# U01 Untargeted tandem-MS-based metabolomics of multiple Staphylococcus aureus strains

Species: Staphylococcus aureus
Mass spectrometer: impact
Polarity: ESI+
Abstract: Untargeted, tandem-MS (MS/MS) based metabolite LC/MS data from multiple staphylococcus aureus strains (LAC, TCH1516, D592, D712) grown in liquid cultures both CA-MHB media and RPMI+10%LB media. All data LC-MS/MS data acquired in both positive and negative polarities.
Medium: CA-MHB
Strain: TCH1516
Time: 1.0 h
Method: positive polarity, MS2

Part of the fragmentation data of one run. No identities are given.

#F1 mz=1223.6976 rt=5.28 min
(342.1812,90), (344.1813,77), (395.2682,41), (454.2285,36), (455.2656,119),
(456.2709,32), (472.2396,110), (472.2908,45), (555.3328,32), (583.3239,384),
(584.3245,120), (585.3240,49), (639.3865,51), (682.3929,96), (752.4700,165),
(753.4705,78), (781.4612,41), (880.5238,545), (881.5287,266), (882.5311,74),
(926.4941,772), (927.4973,443), (928.4998,118), (1025.5652,84), (1026.5687,47),
(1223.6951,999)

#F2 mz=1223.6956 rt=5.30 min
(342.1814,101), (344.1823,85), (395.2639,37), (454.2271,50), (455.2654,134),
(456.2689,37), (472.2411,99), (472.2924,46), (555.3297,45), (583.3249,408),
(584.3284,148), (585.3282,39), (639.3851,85), (682.3885,117), (683.3981,42),
(752.4706,183), (753.4716,86), (781.4582,42), (880.5272,590), (881.5284,324),
(882.5300,80), (909.4757,38), (926.4944,872), (927.4980,443), (928.5032,125),
(1025.5587,106), (1026.5701,66), (1223.6946,999)

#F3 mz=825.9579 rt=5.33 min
(169.1324,81), (197.1290,171), (199.1075,226), (217.1333,98), (227.1023,397),
(229.1190,147), (230.1128,356), (245.1234,78), (247.1269,82), (296.1961,229),
(331.1623,182), (342.1818,97), (344.1820,999), (345.1871,189), (395.2659,152),
(397.2433,85), (430.2315,79), (454.2304,64), (455.2684,194), (456.2713,65),
(472.2375,64), (496.3132,102), (527.2827,64), (555.3306,79), (583.3223,558),
(584.3265,167), (608.3416,102), (609.3425,65), (626.3525,153), (627.3526,66),
(697.4207,61), (707.4104,254), (708.4019,112), (725.4197,488), (726.4156,186),
(727.4285,81)

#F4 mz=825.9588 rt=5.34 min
(169.1337,91), (197.1291,159), (199.1079,197), (227.1027,332), (228.1081,50),
(229.1189,138), (230.1143,293), (245.1254,61), (247.1289,76), (296.1964,190),
(297.2002,51), (298.1769,65), (331.1619,174), (342.1821,112), (344.1820,999),
(345.1842,168), (395.2661,113), (397.2436,93), (430.2321,70), (454.2325,54),
(455.2655,142), (472.2916,76), (486.2724,56), (496.3121,81), (527.2836,71),
(555.3300,62), (583.3254,473), (584.3276,160), (608.3416,85), (626.3499,178),
(627.3508,54), (682.3951,55), (707.4076,184), (708.4054,95), (725.4193,389),
(726.4237,143)

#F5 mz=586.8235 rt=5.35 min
(120.0795,516), (155.0794,114), (166.0880,270), (167.1165,158), (171.1495,200),
(183.1472,131), (195.1131,178), (199.1075,467), (199.1413,191), (201.1234,126),
(211.1434,212), (213.0875,109), (217.1339,333), (227.1020,374), (228.1071,103),
(229.1564,176), (230.1127,114), (231.1177,206), (242.1463,111), (244.1270,193),
(245.1259,421), (246.1208,100), (277.1222,154), (284.1247,100), (342.1812,521),
(343.1839,112), (375.2410,102), (392.1818,273), (427.2692,224), (455.2629,501),
(456.2678,113), (472.2939,197), (486.2754,146), (558.0145,159), (583.3268,999),
(584.3273,386)

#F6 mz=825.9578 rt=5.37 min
(169.1334,84), (197.1279,173), (199.1078,208), (227.1026,385), (229.1178,147),
(230.1134,296), (245.1275,66), (247.1297,73), (296.1966,241), (298.1777,87),
(331.1623,196), (342.1817,110), (344.1819,999), (345.1855,180), (395.2665,142),
(397.2447,81), (427.2721,58), (430.2313,66), (454.2302,70), (455.2650,158),
(472.2414,47), (472.2931,65), (486.2712,61), (496.3139,103), (527.2834,63),
(555.3308,96), (583.3244,521), (584.3267,176), (585.3276,48), (608.3402,82),
(626.3532,169), (682.3935,57), (707.4105,216), (708.4080,112), (725.4191,410),
(726.4230,154)

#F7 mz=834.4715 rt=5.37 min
(169.1344,87), (197.1279,180), (199.1086,158), (212.1031,51), (213.0859,56),
(227.1035,328), (229.1176,100), (230.1137,468), (244.1293,86), (245.1298,65),
(247.1275,81), (296.1978,233), (331.1631,236), (342.1816,89), (344.1818,999),
(345.1871,176), (395.2697,101), (397.2476,58), (427.2692,61), (430.2289,91),
(455.2692,122), (472.2389,56), (496.3141,87), (527.2795,72), (583.3242,408),
(584.3281,157), (608.3383,78), (624.3738,52), (626.3507,198), (627.3530,63),
(682.3863,50), (707.4059,213), (708.4064,89), (725.4164,446), (726.4208,155),
(727.4222,50)

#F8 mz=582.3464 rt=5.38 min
(127.0857,71), (130.0488,126), (147.0761,236), (155.0808,74), (169.1338,57),
(183.1487,228), (211.1452,253), (217.1357,42), (227.1053,71), (229.1546,243),
(231.1253,168), (244.1286,999), (245.1292,131), (254.1492,50), (259.1221,41),
(263.1401,78), (282.2180,47), (284.1426,45), (310.2122,139), (360.1907,110),
(371.2070,42), (399.2024,65), (423.2956,44), (498.2670,60), (512.2921,59)

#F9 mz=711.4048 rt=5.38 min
(120.0805,51), (169.1326,44), (197.1286,79), (199.1076,338), (217.1331,40),
(227.1030,484), (228.1049,75), (229.1176,192), (242.1494,41), (245.1284,61),
(247.1297,113), (296.1981,78), (297.1874,69), (298.1763,203), (326.1717,70),
(342.1815,128), (344.1822,999), (345.1861,162), (345.7162,51), (369.2502,57),
(395.2659,48), (397.2450,328), (398.2490,80), (427.2706,66), (454.2310,52),
(455.2643,149), (456.2688,44), (468.3163,69), (472.2920,85), (478.3011,54),
(496.3139,324), (497.3172,101), (555.3293,61), (583.3263,350), (584.3264,132),
(593.3649,65)

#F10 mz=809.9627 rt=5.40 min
(200.1402,76), (263.1391,392), (264.1430,55), (308.1969,44), (360.1924,999),
(361.1949,202), (638.3522,70)

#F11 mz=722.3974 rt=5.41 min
(169.1328,127), (171.1118,162), (197.1288,171), (199.1086,507), (199.1461,72),
(227.1031,556), (228.1058,65), (229.1183,215), (229.1538,126), (230.1131,55),
(242.1479,71), (245.1325,81), (247.1298,116), (280.1653,98), (296.1965,182),
(297.1968,62), (298.1767,494), (299.1799,87), (326.1759,73), (342.1827,129),
(344.1820,999), (345.1852,203), (369.2509,129), (395.2646,70), (397.2450,530),
(398.2464,170), (454.2376,71), (455.2656,154), (468.3183,99), (478.3006,107),
(496.3123,444), (497.3172,112), (555.3300,75), (583.3241,357), (584.3295,179),
(722.3960,91)

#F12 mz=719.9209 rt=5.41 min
(86.0980,56), (169.1318,106), (171.1137,84), (197.1297,113), (199.1077,384),
(199.1435,55), (227.1024,530), (228.1053,60), (229.1177,193), (229.1553,98),
(230.1138,88), (245.1252,66), (247.1296,118), (280.1644,65), (296.1951,135),
(297.1890,58), (298.1780,368), (299.1798,59), (326.1717,84), (342.1774,118),
(344.1812,999), (345.1835,185), (369.2494,128), (395.2634,76), (397.2464,387),
(398.2504,86), (427.2689,60), (454.2284,78), (455.2698,202), (468.3180,58),
(472.2958,62), (478.2995,70), (496.3144,351), (497.3142,98), (583.3234,262),
(584.3321,107)

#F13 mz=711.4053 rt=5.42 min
(120.0794,55), (169.1319,64), (183.1140,56), (197.1272,123), (199.1075,410),
(209.0929,54), (217.1333,70), (227.1021,651), (228.1046,54), (229.1174,245),
(229.1552,88), (245.1267,113), (247.1293,97), (280.1650,61), (296.1965,122),
(297.1874,97), (298.1761,309), (299.1776,55), (326.1719,55), (342.1812,186),
(343.1853,68), (344.1819,999), (345.1845,160), (369.2468,87), (397.2451,388),
(398.2484,72), (427.2702,88), (454.2281,54), (455.2630,196), (456.2691,77),
(468.3203,58), (472.2891,84), (496.3120,283), (497.3144,56), (583.3225,353),
(584.3277,120)

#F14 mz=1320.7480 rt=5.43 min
(197.1278,32), (296.1962,95), (297.1995,21), (342.1790,30), (344.1830,23),
(395.2655,62), (455.2649,68), (492.3198,73), (493.3188,23), (583.3243,150),
(584.3269,52), (682.3870,32), (736.4351,32), (849.5190,85), (850.5213,38),
(926.4960,506), (927.4960,229), (928.5012,45), (977.5750,187), (978.5810,120),
(979.5743,30), (1025.5580,45), (1026.5658,24), (1320.7469,999)

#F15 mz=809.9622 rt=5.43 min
(197.1278,52), (200.1387,85), (228.1344,47), (229.1543,50), (244.1299,49),
(263.1385,432), (264.1424,63), (308.1950,57), (360.1920,999), (361.1954,232),
(638.3492,85)

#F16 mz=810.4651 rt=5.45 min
(197.1270,47), (200.1391,77), (229.1535,74), (244.1297,98), (263.1391,427),
(264.1415,74), (308.1966,49), (360.1923,999), (361.1947,257), (409.2476,47),
(638.3487,63)

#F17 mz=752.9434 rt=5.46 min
(155.0805,53), (183.1469,126), (195.1127,73), (197.1271,63), (211.1439,74),
(213.1261,55), (215.1410,43), (217.1285,48), (226.1177,57), (227.1033,44),
(229.1546,150), (230.1148,76), (244.1292,97), (245.1213,48), (261.1217,52),
(263.1407,575), (264.1416,115), (296.1994,50), (308.2002,83), (360.1914,999),
(361.1949,269), (362.1937,65), (383.2256,41), (409.2447,61), (537.3038,46),
(620.3340,42), (622.0292,114), (638.3466,104), (733.4112,42), (751.4258,77)

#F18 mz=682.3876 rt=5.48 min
(169.1326,176), (173.1304,91), (183.1499,134), (195.1115,95), (197.1289,272),
(198.1288,83), (201.1195,58), (212.1022,61), (213.0954,82), (215.1394,71),
(226.1172,174), (227.1046,94), (229.1537,151), (230.1128,207), (243.1356,69),
(244.1295,85), (245.1249,73), (263.1400,612), (264.1424,187), (296.1957,171),
(324.1862,103), (340.1601,291), (344.1858,64), (357.1914,59), (360.1913,999),
(361.1950,205), (409.2399,108), (425.2514,114), (453.2471,342), (537.2979,83),
(620.3342,59), (622.0311,74), (638.3459,80), (639.3541,74), (653.3604,146),
(654.3563,80)

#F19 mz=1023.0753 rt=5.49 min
(263.1405,169), (340.1624,62), (360.1921,999), (361.1952,209), (453.2460,87),
(459.2649,64), (635.3488,58), (653.3607,142), (654.3651,49)

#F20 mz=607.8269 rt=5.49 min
(110.0727,123), (116.0710,182), (136.0768,558), (155.0809,420), (183.1531,402),
(184.1530,145), (185.0918,260), (195.1113,104), (205.1218,124), (211.1422,103),
(213.0872,817), (215.1423,107), (217.1343,242), (229.1554,480), (230.1131,115),
(235.1438,376), (236.1504,116), (240.1755,112), (245.0870,126), (245.1287,320),
(247.1317,159), (252.1331,325), (261.1254,152), (263.1389,265), (284.1305,104),
(308.1942,122), (326.1736,146), (333.1758,104), (337.2240,688), (338.2245,203),
(344.1813,999), (360.1879,105), (365.2250,558), (366.2172,136), (399.2055,239),
(581.3503,189)

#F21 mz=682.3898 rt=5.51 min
(86.0958,69), (120.0831,64), (169.1317,80), (173.1277,161), (183.1498,158),
(197.1310,204), (211.1424,104), (212.1023,95), (226.1193,215), (229.1530,208),
(230.1143,76), (243.1350,64), (263.1399,723), (264.1436,78), (296.1979,158),
(298.1716,93), (310.2163,65), (326.1457,69), (340.1620,280), (341.1646,71),
(344.1811,113), (360.1910,999), (361.1978,179), (362.1996,65), (409.2316,68),
(425.2457,100), (453.2465,256), (454.2463,79), (537.3022,71), (550.2935,69),
(583.3306,75), (622.0371,75), (635.3438,70), (636.3458,90), (638.3535,174),
(653.3663,192)

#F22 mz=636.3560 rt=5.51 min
(120.0800,473), (166.0855,418), (169.1355,111), (171.1490,328), (183.1487,82),
(195.1077,80), (199.1063,246), (199.1435,160), (209.0989,76), (217.1343,152),
(226.1203,149), (227.1024,685), (228.1046,111), (229.1540,164), (245.1262,221),
(265.1548,227), (292.1676,123), (326.1684,196), (327.1724,80), (342.1798,286),
(343.1842,129), (358.2131,77), (359.2129,103), (365.2214,80), (425.2271,73),
(427.2722,85), (455.2667,437), (456.2703,72), (472.2913,160), (486.2736,176),
(491.2504,141), (555.3302,189), (566.2996,91), (583.3240,999), (584.3289,367),
(585.3340,100)

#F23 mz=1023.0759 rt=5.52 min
(263.1391,163), (340.1606,57), (360.1919,999), (361.1959,221), (453.2475,45),
(459.2595,42), (653.3611,107), (654.3641,44)

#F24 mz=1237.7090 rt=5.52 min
(213.1575,55), (229.1505,38), (245.1157,61), (326.2100,45), (342.1826,139),
(344.1815,125), (360.1884,66), (365.2239,43), (409.2850,46), (440.2582,40),
(454.2253,37), (455.2552,105), (456.2709,57), (472.2332,91), (472.2812,60),
(555.3394,38), (583.3248,375), (584.3284,157), (585.3303,49), (653.4056,95),
(682.3934,95), (766.4910,208), (767.4796,43), (768.4851,39), (821.4071,38),
(827.4056,41), (894.5399,505), (895.5502,252), (896.5635,76), (926.4961,732),
(927.4930,369), (928.5021,135), (940.5167,46), (1025.5778,80), (1026.5599,69),
(1237.7122,999)

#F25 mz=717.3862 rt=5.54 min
(126.0558,66), (169.1332,361), (195.1124,57), (197.1283,138), (217.1342,109),
(229.1546,118), (230.1156,66), (245.1132,999), (246.1181,161), (292.1287,106),
(296.1983,71), (310.1378,296), (311.1409,73), (342.1815,174), (344.1866,59),
(355.1628,67), (358.2102,68), (381.2142,323), (382.2153,66), (409.2101,552),
(410.2104,188), (427.2701,80), (455.2638,253), (456.2693,75), (472.2911,118),
(480.2801,145), (481.2842,61), (486.2723,67), (508.2741,391), (509.2813,126),
(555.3309,79), (583.3211,547), (584.3291,161), (585.3326,62), (607.3456,116),
(682.3903,78)

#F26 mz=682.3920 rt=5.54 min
(101.0694,66), (120.0826,66), (155.0820,84), (169.1351,81), (173.1263,76),
(183.1501,199), (195.1126,91), (197.1271,197), (198.1243,111), (199.1096,97),
(201.1214,61), (211.1454,104), (226.1176,134), (229.1535,240), (230.1107,115),
(263.1385,411), (264.1411,84), (296.1992,121), (298.1797,63), (308.1967,81),
(326.1662,62), (337.2179,79), (340.1619,228), (342.1793,78), (343.1907,72),
(344.1868,65), (360.1926,999), (361.1961,181), (365.2202,72), (391.2312,93),
(425.2534,74), (453.2418,146), (583.3199,110), (638.3461,106), (653.3699,147),
(654.3694,68)

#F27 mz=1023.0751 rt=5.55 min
(226.1184,58), (263.1397,175), (340.1604,42), (360.1921,999), (361.1956,248),
(453.2448,51), (459.2581,50), (653.3632,93), (654.3635,47)

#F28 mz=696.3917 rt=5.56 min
(120.0799,83), (169.1319,59), (183.1121,79), (183.1493,97), (195.1140,82),
(197.1275,126), (200.1389,549), (201.1411,68), (211.1440,104), (215.1370,52),
(217.1328,135), (228.1351,140), (229.1529,157), (230.1121,74), (245.1137,999),
(246.1168,139), (296.1971,55), (308.1967,89), (325.1884,52), (342.1794,206),
(343.1832,53), (358.2130,71), (360.1967,92), (409.2520,73), (427.2700,88),
(455.2659,187), (456.2645,66), (472.2941,112), (486.2649,75), (537.3104,85),
(555.3246,61), (583.3234,300), (584.3275,191), (620.3438,85), (638.3482,134),
(639.3584,67)

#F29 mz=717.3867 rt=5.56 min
(86.0975,86), (120.0801,66), (169.1313,262), (170.1365,86), (183.1491,148),
(197.1300,180), (215.1408,94), (217.1329,157), (227.1015,118), (229.1558,322),
(230.1207,81), (244.1284,95), (245.1129,999), (246.1178,103), (247.1224,69),
(292.1252,70), (310.1390,168), (310.2142,90), (311.1401,106), (326.2093,168),
(342.1843,194), (344.1798,87), (358.2208,65), (360.1855,65), (365.2130,65),
(381.2165,223), (409.2062,522), (410.2129,126), (455.2619,240), (472.2935,94),
(480.2838,119), (486.2640,72), (508.2780,365), (509.2688,78), (583.3246,488),
(584.3265,265)

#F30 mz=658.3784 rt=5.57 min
(120.0804,101), (126.0573,52), (167.1159,60), (169.1334,100), (181.1009,71),
(183.1501,77), (195.1115,55), (197.1280,99), (211.1452,171), (217.1343,179),
(227.1020,70), (229.1549,117), (245.1144,999), (246.1115,93), (294.1856,45),
(308.1976,73), (314.1835,51), (342.1841,145), (344.1823,82), (358.2108,67),
(367.2204,60), (375.2345,49), (391.2316,45), (409.2397,71), (427.2695,64),
(428.2616,43), (455.2664,219), (456.2697,68), (472.2951,96), (486.2689,47),
(538.3020,47), (555.3268,65), (583.3262,240), (584.3228,101), (638.3448,99),
(650.3878,75)

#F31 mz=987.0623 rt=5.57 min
(245.1127,999), (246.1176,109), (342.1798,101), (355.1599,63), (373.1717,50),
(427.2721,40), (455.2665,120), (583.3231,351), (584.3263,137), (638.3470,67),
(827.4243,237), (828.4285,135)

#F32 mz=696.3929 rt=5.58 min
(120.0800,76), (155.1164,65), (167.1187,48), (169.1323,52), (183.1119,58),
(195.1119,99), (197.1284,55), (200.1391,463), (201.1425,62), (209.0903,55),
(217.1337,75), (228.1342,129), (245.1135,999), (246.1175,124), (296.1960,58),
(308.1953,72), (314.1854,48), (342.1811,211), (343.1842,50), (355.1628,60),
(358.2118,48), (409.2441,56), (427.2712,80), (455.2642,205), (456.2654,67),
(472.2912,123), (486.2687,72), (537.3017,72), (555.3306,58), (583.3235,347),
(584.3243,132), (620.3401,63), (638.3510,165), (639.3504,72)

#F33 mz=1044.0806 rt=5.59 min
(245.1133,999), (246.1166,109), (342.1812,68), (355.1634,69), (373.1722,67),
(455.2656,84), (472.2928,51), (583.3231,338), (584.3267,114), (638.3522,63),
(827.4283,442), (828.4310,201), (829.4357,66), (865.4761,61), (1032.6090,81),
(1033.6078,46)

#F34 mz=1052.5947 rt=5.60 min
(200.1398,76), (245.1135,999), (246.1174,113), (308.1960,61), (342.1822,69),
(355.1600,75), (373.1724,81), (455.2652,77), (472.2928,42), (583.3239,297),
(584.3268,103), (638.3483,57), (827.4249,409), (828.4337,180), (865.4765,47),
(941.0082,143), (941.5102,148), (942.0109,62), (1032.6011,64)

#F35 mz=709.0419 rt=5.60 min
(126.0564,64), (141.1018,106), (155.1177,88), (183.1116,124), (183.1495,199),
(184.1154,65), (195.1127,48), (200.1396,999), (201.1432,129), (211.1422,99),
(217.1299,48), (228.1322,126), (229.1586,65), (230.1166,49), (245.1129,290),
(246.1264,41), (308.1931,44), (313.1516,46), (325.1861,59), (342.1807,41),
(344.1859,43), (409.2501,52), (425.2127,44), (425.7047,46), (583.3273,63),
(600.9770,46), (601.3257,43), (633.0013,336), (633.3371,318), (633.6704,187),
(634.0002,70), (634.3295,58), (638.3550,69)

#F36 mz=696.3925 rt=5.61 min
(120.0806,96), (141.1013,45), (148.0601,45), (155.1173,82), (169.1321,58),
(183.1133,67), (195.1130,94), (197.1275,71), (200.1393,456), (201.1417,57),
(211.1465,54), (217.1335,120), (228.1344,129), (245.1139,999), (246.1157,144),
(294.1801,48), (308.1978,64), (314.1866,44), (325.1855,50), (342.1817,226),
(343.1839,73), (355.1608,54), (358.2093,50), (409.2427,83), (427.2703,99),
(455.2645,210), (456.2729,71), (472.2926,105), (486.2693,60), (537.3038,66),
(555.3294,71), (583.3251,315), (584.3246,97), (620.3424,83), (638.3486,171),
(639.3565,67)

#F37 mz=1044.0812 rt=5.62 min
(245.1134,999), (246.1158,139), (342.1811,66), (355.1613,68), (373.1727,78),
(455.2646,93), (472.2931,44), (583.3239,328), (584.3262,130), (638.3510,60),
(827.4270,435), (828.4326,181), (829.4291,49), (865.4760,50), (1032.6095,77),
(1033.6107,53)

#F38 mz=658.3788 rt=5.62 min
(120.0791,86), (126.0535,54), (167.1210,48), (169.1356,52), (183.1486,100),
(188.0724,49), (195.1122,77), (197.1266,49), (211.1469,177), (217.1338,157),
(218.1357,58), (227.1005,58), (229.1543,51), (245.1147,999), (246.1171,82),
(308.1981,62), (314.1931,60), (342.1832,249), (355.1623,68), (358.2076,78),
(375.2390,53), (391.2337,72), (409.2464,84), (410.2454,47), (427.2687,101),
(455.2642,170), (456.2661,49), (472.2969,132), (486.2680,69), (537.3068,67),
(555.3306,70), (583.3228,350), (584.3288,145), (585.3334,58), (620.3445,60),
(638.3482,115)

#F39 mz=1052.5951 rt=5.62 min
(200.1395,75), (228.1337,57), (245.1138,999), (246.1165,120), (342.1785,67),
(355.1624,58), (356.1462,57), (373.1727,62), (455.2654,71), (472.2921,44),
(583.3255,282), (584.3278,73), (638.3511,65), (682.3943,41), (827.4276,383),
(828.4301,163), (829.4337,54), (865.4714,46), (941.0087,155), (941.5122,122),
(942.0134,80), (1032.6155,56)

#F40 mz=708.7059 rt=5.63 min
(116.0718,60), (141.1056,108), (155.0832,88), (167.1180,121), (183.1116,124),
(183.1492,340), (195.1130,80), (200.1393,999), (201.1213,110), (201.1429,115),
(211.1416,145), (213.0895,82), (215.1382,71), (226.1189,60), (228.1341,217),
(229.1545,287), (230.1162,98), (245.1118,398), (270.1811,71), (288.1622,67),
(308.1973,111), (342.1826,134), (355.1693,68), (365.2151,80), (440.2629,64),
(454.2213,136), (456.2682,63), (583.3190,149), (584.3153,66), (600.6453,75),
(632.9961,661), (633.3352,332), (633.6628,217), (633.9901,119), (634.3395,71),
(638.3500,119)
